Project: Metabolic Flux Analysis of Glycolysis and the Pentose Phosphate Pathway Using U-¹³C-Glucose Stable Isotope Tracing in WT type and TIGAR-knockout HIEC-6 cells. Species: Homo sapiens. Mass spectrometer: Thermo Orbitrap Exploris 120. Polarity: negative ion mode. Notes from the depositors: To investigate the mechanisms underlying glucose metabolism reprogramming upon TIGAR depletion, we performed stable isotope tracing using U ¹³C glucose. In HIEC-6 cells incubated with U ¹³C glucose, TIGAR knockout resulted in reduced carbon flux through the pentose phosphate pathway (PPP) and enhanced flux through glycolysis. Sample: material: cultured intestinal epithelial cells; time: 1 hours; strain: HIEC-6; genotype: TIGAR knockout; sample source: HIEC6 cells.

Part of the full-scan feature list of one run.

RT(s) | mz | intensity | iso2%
320 | 201.9813 | 1.7e6 | 15
320 | 98.0247 | 1.6e6 | -
320 | 98.9392 | 1.6e6 | -
320 | 191.0197 | 1.5e6 | -
320 | 166.9603 | 1.4e6 | 14
320 | 371.9983 | 1.4e6 | -
320 | 371.0006 | 1.2e6 | -
320 | 262.9846 | 1.2e6 | 13
320 | 193.0263 | 9.5e5 | -
320 | 225.9813 | 7.7e5 | -
320 | 228.9607 | 7.1e5 | -
320 | 540.0357 | 7.0e5 | -
320 | 163.9657 | 6.1e5 | -
320 | 137.9653 | 6.0e5 | -
320 | 209.9500 | 4.9e5 | -
320 | 156.9599 | 4.7e5 | -
320 | 244.9740 | 4.5e5 | -
320 | 140.9811 | 4.4e5 | -
320 | 132.9235 | 4.2e5 | -
320 | 331.0082 | 3.8e5 | -
320 | 151.0627 | 3.7e5 | -
320 | 562.0177 | 3.6e5 | -
320 | 202.9815 | 2.5e5 | -
320 | 302.0517 | 2.4e5 | -
320 | 543.0401 | 2.2e5 | -
320 | 530.0864 | 2.0e5 | -
320 | 305.9379 | 2.0e5 | -
320 | 154.9680 | 1.8e5 | -
320 | 528.0677 | 1.8e5 | -
320 | 332.8501 | 1.8e5 | -
320 | 203.0866 | 1.8e6 | -
320 | 243.9764 | 1.6e6 | 9
320 | 84.9387 | 1.5e6 | -
320 | 201.0710 | 1.5e6 | -
320 | 218.0670 | 1.4e6 | -
320 | 261.9867 | 1.1e6 | 38
320 | 86.9543 | 1.1e6 | -
320 | 104.0627 | 7.0e5 | -
320 | 138.9493 | 6.1e5 | -
320 | 147.0429 | 5.7e5 | -
320 | 121.9704 | 4.2e5 | -
320 | 228.9446 | 4.1e5 | -
320 | 103.9494 | 4.0e5 | -
320 | 225.9661 | 3.8e5 | -
320 | 83.9308 | 3.5e5 | -
320 | 374.0051 | 3.3e5 | -
320 | 574.9713 | 3.0e5 | -
320 | 552.9894 | 2.9e5 | -
320 | 129.0193 | 2.6e5 | -
320 | 113.9263 | 2.4e5 | -
320 | 731.0530 | 2.3e5 | -
320 | 754.0325 | 2.1e5 | -
320 | 542.0310 | 2.0e5 | -
320 | 732.0513 | 2.0e5 | -
320 | 129.0324 | 2.0e5 | -
320 | 187.9758 | 1.9e5 | -
320 | 204.0514 | 1.9e5 | -
320 | 137.9865 | 1.8e5 | -
320 | 339.0696 | 6.6e5 | -
320 | 541.0332 | 6.5e5 | -
320 | 563.0153 | 5.8e5 | -
320 | 115.0037 | 4.7e5 | -
320 | 85.0295 | 3.1e5 | -
320 | 331.0550 | 3.0e5 | -
320 | 216.9606 | 2.5e5 | -
320 | 134.0358 | 2.4e5 | -
320 | 109.9340 | 2.0e5 | -
320 | 112.0121 | 1.9e5 | -
320 | 248.9780 | 1.8e5 | -
320 | 113.0155 | 1.8e5 | -
320 | 529.0832 | 1.7e5 | -
320 | 372.9633 | 1.8e6 | -
320 | 506.0853 | 2.4e5 | -
320 | 319.0944 | 2.0e5 | -
320 | 553.9868 | 1.8e5 | -
320 | 195.0331 | 1.8e5 | -
321 | 111.0088 | 8.7e5 | -
321 | 173.0091 | 4.6e5 | -
321 | 317.9922 | 3.8e5 | -
321 | 307.1147 | 3.2e5 | -
321 | 89.0244 | 3.2e5 | -
321 | 133.0142 | 2.6e5 | -
321 | 71.0138 | 2.3e5 | -
321 | 218.9422 | 3.7e5 | -
321 | 310.0715 | 2.6e5 | -
321 | 527.0177 | 2.4e5 | -
321 | 526.0201 | 2.4e5 | -
321 | 114.0197 | 2.2e5 | -
321 | 180.8421 | 2.1e5 | -
321 | 301.0654 | 1.0e6 | 16
321 | 125.9653 | 8.7e5 | -
321 | 336.0010 | 4.8e5 | -
321 | 335.0032 | 3.0e5 | -
321 | 231.9556 | 3.0e5 | -
321 | 323.0473 | 2.7e5 | -
321 | 327.0291 | 2.3e5 | -
322 | 143.9758 | 6.8e5 | -
322 | 357.9828 | 4.4e5 | -
322 | 426.1618 | 4.2e5 | -
322 | 356.9849 | 2.9e5 | -
